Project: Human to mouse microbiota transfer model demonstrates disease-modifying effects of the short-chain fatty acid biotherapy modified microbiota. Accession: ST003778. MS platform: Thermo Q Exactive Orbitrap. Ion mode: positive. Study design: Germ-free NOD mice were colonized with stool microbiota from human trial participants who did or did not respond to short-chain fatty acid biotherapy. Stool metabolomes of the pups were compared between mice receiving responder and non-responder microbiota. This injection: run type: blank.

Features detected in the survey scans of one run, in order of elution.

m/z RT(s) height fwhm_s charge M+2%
740.6555 996 1.7e5 44 - -
436.7269 996 1.7e5 47 - -
514.6994 996 1.6e5 31 - -
154.9183 996 1.3e5 74 - -
642.6998 996 1.3e5 38 - -
824.6384 996 1.0e5 11 - -
253.0514 996 9.6e4 16 - -
398.2295 996 9.1e4 42 - -
320.0921 997 4.3e5 230 - -
492.3029 997 3.8e5 50 - -
640.7002 997 3.4e5 40 - -
478.7430 997 3.4e5 44 - -
112.8959 997 2.5e5 60 - -
738.6585 997 2.4e5 36 - -
416.7410 997 2.1e5 39 - -
252.1450 997 1.0e5 24 - -
168.8626 997 9.0e4 9 - -
132.0771 997 9.0e4 6 - -
472.3229 998 1.5e5 47 - -
798.5937 998 1.4e5 18 - -
400.7677 998 1.3e5 48 - -
197.1290 998 1.1e5 27 - -
300.8119 999 4.6e5 65 - -
238.8762 999 3.8e5 44 - -
170.0882 999 3.7e5 16 - -
540.7437 999 2.5e5 38 - -
340.2264 999 2.4e5 27 - -
98.9260 999 1.7e5 40 - -
840.6102 999 1.3e5 50 - -
257.1504 999 1.3e5 36 - -
425.2057 999 1.1e5 12 - -
186.0767 999 8.6e4 4 - -
538.7455 1000 4.5e5 42 - -
129.1389 1000 3.3e5 254 - -
176.9011 1000 3.2e5 5 - -
624.7256 1000 2.2e5 75 - -
212.1286 1000 2.1e5 7 - -
94.9400 1000 2.0e5 7 - -
776.6125 1000 1.7e5 21 - -
212.0687 1000 1.4e5 8 - -
